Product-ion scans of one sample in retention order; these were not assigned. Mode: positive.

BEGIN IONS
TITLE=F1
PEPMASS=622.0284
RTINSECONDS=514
622.028 100
620.444 4
620.360 7
619.380 6
558.026 5
540.005 11
531.798 3
525.642 3
477.989 6
461.230 4
441.249 3
415.975 4
411.988 3
405.040 3
331.952 7
228.906 3
184.075 13
121.068 3
END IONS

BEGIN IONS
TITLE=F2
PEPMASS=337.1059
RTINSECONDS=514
337.106 100
335.214 11
328.158 5
323.106 5
319.157 5
317.165 4
315.149 5
314.977 5
249.186 4
216.022 8
197.012 5
195.126 5
187.105 7
186.946 6
169.198 6
133.919 7
97.098 9
95.087 6
END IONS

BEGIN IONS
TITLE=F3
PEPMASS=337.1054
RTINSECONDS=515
337.105 100
335.219 10
331.210 10
307.843 7
293.324 7
286.103 10
280.258 7
279.094 11
231.125 8
197.954 13
197.082 7
185.102 8
174.900 8
156.079 7
136.076 6
133.063 9
112.118 6
100.988 6
END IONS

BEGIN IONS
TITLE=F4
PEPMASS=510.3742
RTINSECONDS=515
510.379 100
508.409 9
508.340 13
450.920 4
419.180 5
341.291 6
340.289 5
340.068 4
339.286 7
328.297 5
327.290 7
272.199 5
271.286 13
270.280 41
241.135 4
184.076 34
105.119 5
104.107 12
END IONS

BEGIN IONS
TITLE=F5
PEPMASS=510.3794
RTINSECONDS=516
510.378 100
508.389 37
508.300 15
507.325 11
500.266 9
479.331 8
340.292 10
339.290 25
327.286 11
313.273 10
270.279 64
265.247 8
260.868 8
218.978 8
184.073 28
176.981 8
125.001 8
104.107 13
END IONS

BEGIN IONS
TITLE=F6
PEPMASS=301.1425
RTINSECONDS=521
301.145 100
275.069 12
259.285 10
257.014 16
239.244 8
220.956 12
194.004 10
184.070 8
175.048 11
170.082 8
165.085 13
153.014 10
146.021 11
132.082 9
127.073 12
118.048 8
113.002 10
82.071 11
END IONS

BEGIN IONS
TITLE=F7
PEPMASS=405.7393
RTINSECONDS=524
405.741 100
403.357 6
365.812 5
363.105 4
355.171 4
354.752 6
354.225 6
349.237 6
319.145 6
314.216 5
271.977 10
195.117 5
185.075 4
184.073 55
172.126 4
144.009 7
138.137 4
124.997 4
END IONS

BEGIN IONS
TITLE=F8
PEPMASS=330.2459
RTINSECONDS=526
330.251 100
285.246 8
284.269 5
284.247 8
283.145 5
267.219 5
243.196 6
236.042 6
226.252 12
225.247 7
151.146 5
148.806 6
119.088 6
111.114 5
101.041 5
99.990 5
88.074 10
88.042 5
END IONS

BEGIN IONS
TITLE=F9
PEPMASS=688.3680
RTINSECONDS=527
688.370 84
686.385 19
671.360 50
670.356 67
670.306 22
652.353 42
634.326 31
606.329 22
605.347 23
604.325 57
341.308 100
232.084 34
214.071 50
196.058 24
184.078 52
168.066 30
166.050 96
120.045 20
END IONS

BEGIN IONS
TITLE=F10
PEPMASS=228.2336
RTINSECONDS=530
228.233 100
226.219 11
206.954 8
204.958 5
203.058 12
191.018 10
173.029 8
167.023 10
127.113 8
END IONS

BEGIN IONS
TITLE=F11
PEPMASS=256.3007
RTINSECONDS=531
256.303 100
240.222 5
236.096 8
225.989 9
222.960 11
213.015 9
190.038 7
175.028 7
166.981 8
137.080 6
131.005 10
121.103 11
113.092 8
85.100 7
END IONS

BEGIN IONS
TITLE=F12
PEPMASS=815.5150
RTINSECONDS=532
815.513 100
812.639 8
812.566 3
811.599 5
811.559 4
729.418 3
629.537 2
628.542 2
419.186 6
326.840 2
271.147 2
247.213 2
225.985 2
215.093 2
199.100 2
185.078 3
184.074 35
124.999 2
END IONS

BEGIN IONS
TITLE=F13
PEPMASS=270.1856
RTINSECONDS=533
270.188 86
254.291 6
228.239 4
215.165 14
214.162 100
213.159 8
212.146 14
195.925 8
195.018 15
186.948 4
173.119 5
172.114 9
170.073 6
163.071 5
156.073 5
144.084 6
99.093 7
85.098 11
END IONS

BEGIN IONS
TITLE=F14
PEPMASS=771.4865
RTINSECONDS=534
771.486 100
768.552 1
767.542 1
686.387 1
685.382 4
639.289 1
419.243 1
341.306 1
331.170 1
309.071 1
303.143 1
273.133 1
214.115 1
200.103 1
199.091 1
184.074 4
133.080 1
89.068 1
END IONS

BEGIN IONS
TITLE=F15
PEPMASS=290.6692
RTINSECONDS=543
266.974 53
258.045 87
256.005 70
240.085 67
239.109 77
238.997 53
228.991 80
223.116 57
216.974 70
198.970 70
190.962 67
181.969 80
175.148 53
172.956 100
164.950 100
163.951 73
163.011 67
104.105 77
END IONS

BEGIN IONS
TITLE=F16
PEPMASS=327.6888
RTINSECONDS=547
327.688 100
326.019 19
310.669 17
308.681 14
299.672 61
291.168 44
282.158 21
278.104 15
261.109 15
228.978 18
219.172 24
198.967 21
184.069 32
149.007 19
147.114 14
118.921 23
104.106 29
81.069 21
END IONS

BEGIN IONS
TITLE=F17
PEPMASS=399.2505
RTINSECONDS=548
399.251 100
397.294 58
397.251 23
387.780 13
357.235 16
339.224 69
332.220 25
331.215 74
329.200 15
313.205 19
254.165 13
195.031 15
184.069 27
165.088 16
137.131 13
115.023 15
111.988 13
86.099 15
END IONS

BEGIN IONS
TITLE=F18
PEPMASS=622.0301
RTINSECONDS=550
622.028 100
619.430 4
619.368 6
540.001 7
480.175 4
475.999 6
455.412 4
415.977 3
393.976 10
329.953 5
308.103 4
287.950 3
283.021 5
274.931 4
268.914 6
184.076 13
171.116 3
122.068 5
END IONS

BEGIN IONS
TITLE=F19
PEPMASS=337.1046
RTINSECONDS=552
337.104 100
335.207 10
335.058 10
294.681 9
286.093 8
285.129 9
263.233 11
263.014 9
227.933 7
188.002 9
184.998 11
179.146 8
161.134 8
151.096 7
149.134 8
148.994 6
135.116 9
128.068 6
END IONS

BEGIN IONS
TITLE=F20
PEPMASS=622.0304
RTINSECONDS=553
622.029 100
620.381 6
619.434 6
619.373 4
558.016 7
540.008 6
478.327 4
455.983 4
393.972 8
341.308 5
287.946 5
283.020 4
267.131 4
225.930 4
204.975 4
184.074 35
182.973 4
163.111 4
END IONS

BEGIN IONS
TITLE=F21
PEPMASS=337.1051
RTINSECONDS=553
337.107 100
335.308 17
331.216 9
312.936 14
303.136 11
286.951 10
283.944 16
249.010 8
245.225 9
239.208 10
219.180 8
200.857 16
169.020 11
154.946 8
151.008 10
136.991 9
115.075 10
81.069 10
END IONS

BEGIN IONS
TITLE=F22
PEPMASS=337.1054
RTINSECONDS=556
337.102 100
335.190 17
331.290 8
317.216 7
317.181 12
301.141 13
294.112 17
290.096 8
277.195 9
263.247 9
251.067 16
249.089 11
233.120 12
175.017 22
171.037 16
156.989 14
127.030 9
109.034 13
END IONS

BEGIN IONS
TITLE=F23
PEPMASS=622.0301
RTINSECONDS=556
622.031 100
619.382 7
618.866 3
618.317 3
605.030 4
603.634 4
558.022 7
539.990 3
528.234 3
477.984 5
476.015 3
445.755 3
413.968 4
378.741 3
267.964 3
245.943 5
185.086 3
184.073 29
END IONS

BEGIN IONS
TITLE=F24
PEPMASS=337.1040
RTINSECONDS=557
337.108 100
335.225 7
335.199 6
327.178 6
323.010 6
322.130 6
311.175 7
295.174 9
293.925 7
270.968 7
233.068 11
228.986 8
217.185 6
154.086 6
138.904 6
121.100 6
107.086 7
102.055 5
END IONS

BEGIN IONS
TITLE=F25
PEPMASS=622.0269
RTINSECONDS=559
622.031 100
620.374 7
619.357 4
578.548 3
573.308 5
558.006 3
540.010 7
475.977 4
455.983 5
415.954 3
374.669 4
372.956 4
329.955 4
289.942 6
248.917 4
247.934 4
184.076 15
145.013 5
END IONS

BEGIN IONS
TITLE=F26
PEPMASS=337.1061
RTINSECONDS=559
337.106 100
335.236 7
335.126 7
335.004 8
319.249 7
316.665 8
304.036 7
286.018 11
284.083 9
277.290 9
258.916 10
235.064 10
232.961 8
187.049 9
163.073 13
151.098 16
137.098 9
100.039 13
END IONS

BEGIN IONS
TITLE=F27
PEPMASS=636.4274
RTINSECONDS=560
636.423 41
634.428 7
634.388 3
625.333 3
617.014 3
493.298 3
438.305 3
380.667 4
351.257 4
341.312 9
341.264 3
337.107 3
270.314 3
185.079 3
184.075 100
129.067 3
125.002 7
105.068 3
END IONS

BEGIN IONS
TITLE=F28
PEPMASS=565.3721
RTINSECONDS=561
565.374 100
563.846 8
563.303 7
547.273 8
518.221 7
497.749 7
468.223 8
423.333 7
409.294 11
331.211 14
324.007 7
310.319 10
308.265 7
308.095 10
282.168 7
270.280 12
186.079 13
184.075 78
END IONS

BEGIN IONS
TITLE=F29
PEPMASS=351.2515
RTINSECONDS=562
351.253 100
338.114 4
337.672 5
333.297 6
331.984 5
330.102 5
329.156 4
313.288 3
295.804 4
264.747 5
251.074 3
221.057 3
185.138 3
184.074 4
141.013 3
140.095 4
138.087 3
135.086 4
END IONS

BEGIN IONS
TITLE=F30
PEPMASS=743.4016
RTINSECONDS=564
743.397 100
741.477 34
741.399 7
740.868 4
740.458 4
689.315 4
688.343 7
686.312 6
661.214 4
576.889 4
548.566 4
475.225 4
440.997 4
433.226 7
401.195 6
333.167 8
244.081 5
184.075 44
END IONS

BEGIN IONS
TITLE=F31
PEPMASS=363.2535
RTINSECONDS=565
363.251 100
357.049 4
353.688 6
339.051 7
337.185 4
321.239 6
320.779 8
319.121 5
309.662 5
298.255 3
296.862 6
203.018 6
199.944 4
186.961 6
184.073 4
174.993 4
163.017 5
125.001 7
END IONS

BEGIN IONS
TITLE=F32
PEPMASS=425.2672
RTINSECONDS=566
425.270 100
411.685 6
407.246 6
380.179 10
371.842 6
361.197 8
355.241 7
350.118 6
261.979 7
184.077 9
181.065 6
169.021 7
163.009 6
149.012 6
105.892 6
97.102 6
95.082 6
85.028 14
END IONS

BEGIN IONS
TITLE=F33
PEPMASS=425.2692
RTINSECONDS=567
425.270 100
422.176 11
420.992 12
369.296 29
349.841 11
343.194 17
332.218 11
313.278 15
262.037 11
247.092 10
209.095 11
184.076 39
161.126 16
144.102 18
112.957 11
98.035 10
85.100 14
85.028 49
END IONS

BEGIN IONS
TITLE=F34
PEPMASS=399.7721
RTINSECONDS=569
399.767 32
357.223 25
355.694 12
339.275 15
339.223 100
331.217 33
329.200 20
234.036 14
219.101 9
201.171 9
185.082 17
184.071 27
163.020 11
149.018 12
135.157 15
86.887 9
86.096 20
81.067 10
END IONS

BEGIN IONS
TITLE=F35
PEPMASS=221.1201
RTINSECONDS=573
221.122 100
197.024 8
190.101 7
185.132 8
177.051 7
175.095 9
167.019 10
157.018 7
149.013 18
146.068 7
131.007 9
119.084 8
116.983 7
106.074 8
98.974 8
93.071 8
91.051 9
86.974 8
END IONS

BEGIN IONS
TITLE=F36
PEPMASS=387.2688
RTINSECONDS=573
387.271 100
385.274 18
385.248 13
385.220 10
366.682 10
331.212 7
284.246 35
279.045 7
226.256 9
221.115 9
152.145 12
149.012 7
139.078 9
124.114 8
123.115 9
102.053 7
87.025 8
81.068 7
END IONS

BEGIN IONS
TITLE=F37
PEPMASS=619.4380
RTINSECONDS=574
619.441 100
617.449 4
602.373 2
559.021 3
558.020 3
540.007 3
479.339 2
475.984 2
457.986 4
413.976 2
396.946 2
322.295 2
255.174 2
238.176 3
230.944 2
209.013 2
184.074 23
122.027 2
END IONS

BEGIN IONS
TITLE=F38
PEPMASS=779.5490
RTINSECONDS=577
723.484 4
661.286 3
599.501 5
589.408 5
588.906 13
587.406 3
577.483 3
505.358 3
504.344 3
478.331 4
425.267 5
410.265 5
403.269 4
402.271 31
401.265 100
377.266 3
184.075 35
146.981 5
END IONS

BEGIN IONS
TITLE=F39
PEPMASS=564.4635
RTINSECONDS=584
564.464 100
562.325 2
561.383 2
546.448 3
422.294 2
339.222 2
322.194 2
321.206 9
309.327 1
282.280 4
272.288 1
271.282 7
270.281 28
265.142 1
247.131 1
221.114 2
184.073 8
175.115 2
END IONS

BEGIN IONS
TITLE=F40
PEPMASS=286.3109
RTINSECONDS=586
286.310 100
284.330 22
284.296 5
283.081 9
253.211 8
251.135 10
243.142 5
226.256 6
221.035 9
201.045 11
171.026 7
167.024 7
161.133 10
155.101 10
135.079 6
110.978 6
END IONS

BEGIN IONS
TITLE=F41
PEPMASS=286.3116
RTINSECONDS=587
286.307 100
284.326 15
279.896 16
267.196 15
235.023 6
233.902 9
208.084 15
201.162 8
184.950 10
121.099 9
97.104 8
85.101 13
84.968 6
END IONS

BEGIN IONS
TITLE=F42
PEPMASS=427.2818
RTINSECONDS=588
427.285 100
425.356 11
425.258 18
424.780 18
408.784 14
406.772 11
362.275 9
361.197 13
360.225 9
344.197 10
343.192 24
339.172 14
330.206 10
303.201 14
217.078 9
200.102 14
184.072 21
133.109 11
END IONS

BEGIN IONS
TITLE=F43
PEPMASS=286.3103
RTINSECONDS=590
286.311 100
284.333 18
284.288 5
275.149 6
269.963 9
263.888 7
261.877 7
254.091 6
252.927 11
247.238 8
245.883 7
234.898 4
233.902 5
208.217 5
201.090 9
125.059 7
114.968 7
END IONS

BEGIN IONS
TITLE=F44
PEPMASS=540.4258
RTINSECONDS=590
540.427 100
523.275 3
519.082 3
514.755 3
506.259 3
492.390 2
482.322 3
478.324 3
274.161 2
271.279 6
270.278 47
197.081 4
184.074 4
169.088 13
142.098 3
140.068 6
109.106 3
108.045 3
END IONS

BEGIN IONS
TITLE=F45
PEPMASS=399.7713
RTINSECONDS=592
357.229 59
340.223 16
339.222 100
339.187 18
331.219 49
331.170 16
321.210 21
313.208 14
313.146 12
297.035 12
289.251 12
273.181 13
264.283 13
198.967 11
184.073 18
167.103 12
165.176 17
86.108 13
END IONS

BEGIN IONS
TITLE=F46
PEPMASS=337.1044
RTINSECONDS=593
337.104 100
312.279 7
293.242 6
291.221 3
236.936 4
236.174 5
232.837 5
215.020 4
203.805 5
184.077 5
140.981 3
125.062 13
86.066 6
END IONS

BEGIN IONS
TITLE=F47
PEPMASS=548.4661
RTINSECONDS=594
548.466 100
546.720 4
545.443 4
545.404 5
509.823 4
492.397 4
479.367 4
310.264 4
271.283 6
270.279 32
259.168 5
220.178 20
220.043 4
219.174 56
184.074 20
179.050 5
163.018 5
104.108 4
END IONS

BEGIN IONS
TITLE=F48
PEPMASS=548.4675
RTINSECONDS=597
548.467 100
546.451 2
504.343 1
409.290 1
396.279 1
305.209 2
288.296 3
272.204 1
271.285 8
270.280 27
259.168 2
220.177 4
219.176 40
204.148 1
203.144 4
184.075 5
175.147 2
107.116 1
END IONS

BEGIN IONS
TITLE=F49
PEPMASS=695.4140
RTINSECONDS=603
695.414 100
693.398 3
692.460 6
681.102 2
641.331 6
619.367 1
612.329 3
597.312 5
584.297 2
521.259 2
367.195 10
328.172 1
219.175 4
207.120 1
185.085 2
184.074 4
151.047 1
91.035 2
END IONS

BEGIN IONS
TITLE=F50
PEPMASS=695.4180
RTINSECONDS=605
695.414 100
693.406 2
692.565 2
692.472 5
692.426 3
692.394 3
692.345 2
641.331 11
613.325 3
612.325 6
597.298 2
545.293 2
482.705 2
367.194 6
232.108 2
184.074 8
166.982 2
131.092 2
END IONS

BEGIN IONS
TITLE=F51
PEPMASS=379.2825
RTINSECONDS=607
379.281 100
377.717 4
377.195 4
370.744 8
367.084 4
365.330 4
358.204 8
356.203 7
342.054 10
307.180 5
280.921 5
262.120 3
254.134 3
250.190 3
203.023 3
174.900 3
116.983 5
81.071 6
END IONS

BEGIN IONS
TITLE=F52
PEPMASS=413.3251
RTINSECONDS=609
413.327 100
371.768 5
367.204 7
362.259 6
340.228 13
339.224 18
337.203 9
310.215 6
284.061 7
253.144 5
219.019 6
184.075 15
162.945 5
155.097 6
103.908 7
100.084 9
99.080 6
95.081 5
END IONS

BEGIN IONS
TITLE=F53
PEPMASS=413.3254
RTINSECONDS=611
413.322 100
411.346 13
411.295 19
411.114 10
400.780 10
380.770 27
380.277 17
371.757 12
357.234 20
339.224 35
333.171 11
321.210 10
309.266 13
253.155 10
235.211 10
184.991 11
184.074 20
124.998 10
END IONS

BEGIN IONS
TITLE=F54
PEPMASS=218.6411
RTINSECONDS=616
217.107 30
209.128 11
208.139 11
207.132 100
199.048 10
195.016 15
167.024 13
165.171 10
158.081 15
149.014 20
135.114 8
131.002 28
119.002 13
112.993 16
109.099 12
96.092 13
84.089 15
81.071 10
END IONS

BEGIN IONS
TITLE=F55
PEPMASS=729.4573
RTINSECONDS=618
618.346 6
617.330 16
599.323 11
562.271 6
561.273 8
528.303 6
527.300 9
487.194 7
395.205 12
377.197 10
339.146 7
323.188 7
321.137 6
267.125 11
259.171 12
184.073 100
173.081 7
163.110 7
END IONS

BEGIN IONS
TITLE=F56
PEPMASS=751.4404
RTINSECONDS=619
751.440 100
749.470 3
749.419 6
748.628 3
747.607 6
596.969 2
579.513 2
577.533 2
575.785 2
395.257 2
219.175 7
216.159 2
203.129 2
186.078 2
185.076 3
184.074 24
120.026 2
111.116 2
END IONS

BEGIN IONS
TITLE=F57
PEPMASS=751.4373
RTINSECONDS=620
751.440 100
749.643 7
749.537 6
749.424 10
748.605 11
748.546 7
747.638 7
747.530 7
577.529 7
575.487 7
476.322 7
264.267 6
233.108 6
219.185 6
184.074 81
146.981 7
134.062 6
125.000 7
END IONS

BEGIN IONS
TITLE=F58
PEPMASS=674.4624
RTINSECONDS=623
674.468 37
671.414 21
602.377 33
601.370 48
546.315 46
545.309 84
527.306 29
489.249 27
471.241 26
433.182 37
415.175 30
324.188 25
323.184 100
268.126 19
267.125 80
219.178 26
184.075 88
163.111 21
END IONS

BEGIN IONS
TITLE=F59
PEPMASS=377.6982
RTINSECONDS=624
367.687 21
367.190 29
366.683 14
366.188 100
355.690 15
352.172 14
350.662 24
349.671 53
348.152 13
331.147 15
300.928 16
298.075 14
219.173 39
203.145 54
189.092 14
179.093 38
151.148 16
133.945 14
END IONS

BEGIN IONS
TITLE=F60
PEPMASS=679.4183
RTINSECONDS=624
679.419 100
677.405 3
676.468 1
676.419 1
547.313 1
401.231 1
348.199 1
335.157 1
324.184 1
268.130 1
219.175 1
186.077 1
185.083 1
184.073 16
164.115 1
END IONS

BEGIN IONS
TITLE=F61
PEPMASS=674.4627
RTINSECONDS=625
674.456 16
672.423 16
671.413 26
602.384 15
601.378 32
546.311 24
545.306 55
527.297 15
489.246 20
471.241 19
433.180 13
324.190 16
323.185 63
267.122 54
259.168 12
219.178 34
184.074 100
163.112 23
END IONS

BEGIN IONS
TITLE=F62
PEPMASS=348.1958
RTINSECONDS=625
348.196 100
337.131 9
335.156 43
323.812 10
317.152 7
310.142 8
309.178 10
309.138 8
259.099 7
228.117 9
220.179 18
219.176 81
204.148 9
184.073 7
163.114 9
161.012 7
125.002 7
117.068 8
END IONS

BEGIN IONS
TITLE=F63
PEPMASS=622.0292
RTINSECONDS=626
622.028 100
616.271 3
558.021 7
540.011 14
480.933 3
475.952 3
393.967 8
349.961 7
339.267 3
331.950 4
318.926 4
312.290 3
306.939 3
269.932 3
268.074 3
267.944 4
245.923 3
195.067 4
END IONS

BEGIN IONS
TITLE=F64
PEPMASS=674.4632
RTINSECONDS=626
674.454 26
672.414 19
671.413 59
606.004 15
601.375 34
546.318 30
545.306 67
528.295 16
471.238 21
434.188 16
324.188 32
323.183 54
267.126 66
259.177 24
219.179 48
184.074 100
163.111 35
149.068 21
END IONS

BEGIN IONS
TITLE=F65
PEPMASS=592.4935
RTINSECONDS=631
592.494 100
589.387 2
538.549 2
523.585 2
506.353 2
496.392 2
431.234 2
321.208 4
311.320 3
310.318 3
299.315 9
298.309 33
298.223 2
254.297 4
175.131 3
133.099 3
117.090 6
114.063 3
END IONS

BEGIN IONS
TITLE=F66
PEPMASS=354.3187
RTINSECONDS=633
354.319 38
345.297 5
343.281 18
331.305 10
316.185 6
265.275 13
264.270 45
256.263 10
250.131 5
239.083 5
184.073 100
167.087 6
132.012 5
131.090 5
125.001 8
117.077 5
100.067 5
83.085 5
END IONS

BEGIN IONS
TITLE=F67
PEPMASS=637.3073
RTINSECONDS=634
637.306 100
635.061 5
583.257 7
582.245 19
581.244 62
525.174 17
510.792 7
437.758 8
393.090 32
392.804 8
381.175 5
342.994 8
337.022 19
239.061 10
189.166 5
183.039 7
140.066 6
95.049 6
END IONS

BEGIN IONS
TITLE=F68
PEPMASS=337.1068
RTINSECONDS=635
337.105 100
335.130 28
334.986 7
334.031 5
332.884 8
323.014 11
316.167 12
313.855 7
296.198 6
144.088 15
END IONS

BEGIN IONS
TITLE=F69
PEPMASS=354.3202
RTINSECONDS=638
354.319 51
349.313 10
343.296 17
342.136 10
332.298 10
332.222 11
331.305 50
331.224 9
313.301 9
266.288 13
265.276 22
264.267 75
224.172 24
201.032 11
184.074 100
170.007 9
90.053 13
75.021 9
END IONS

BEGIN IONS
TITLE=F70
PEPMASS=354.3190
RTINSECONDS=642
354.318 43
349.305 10
344.281 9
343.275 17
336.293 10
332.309 9
331.303 28
311.053 10
308.742 10
264.271 88
251.266 10
251.170 13
184.075 100
184.001 13
131.088 21
117.075 10
85.099 8
77.005 8
END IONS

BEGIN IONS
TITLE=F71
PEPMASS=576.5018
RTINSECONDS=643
576.498 100
574.789 2
574.597 2
574.317 4
564.287 2
479.347 2
478.334 3
450.260 2
437.177 2
385.886 2
316.326 4
299.309 6
298.311 44
231.065 2
221.180 2
220.186 6
219.175 29
203.143 3
END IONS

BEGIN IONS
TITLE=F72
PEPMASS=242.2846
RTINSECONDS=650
242.287 100
226.144 4
184.165 6
165.891 6
145.014 6
99.116 6
85.098 11
END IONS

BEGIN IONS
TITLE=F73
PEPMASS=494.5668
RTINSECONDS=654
494.567 100
492.510 4
479.371 4
453.167 4
452.478 4
377.213 5
345.259 4
343.105 4
276.948 5
271.070 4
270.155 5
229.041 3
216.982 4
196.039 5
184.075 29
163.152 3
140.066 8
135.119 7
END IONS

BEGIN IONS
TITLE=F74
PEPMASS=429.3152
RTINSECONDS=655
429.318 100
427.299 57
419.241 14
397.264 11
357.187 16
355.663 15
339.193 40
326.291 41
300.791 11
268.306 37
248.019 12
226.040 14
207.004 11
199.031 13
198.962 12
184.983 11
184.083 26
86.096 12
END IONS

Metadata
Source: Mus musculus
Mass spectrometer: Bruker impact HD (Q-TOF)
Time: embryonic day 17.5
Material: fetal liver
Project: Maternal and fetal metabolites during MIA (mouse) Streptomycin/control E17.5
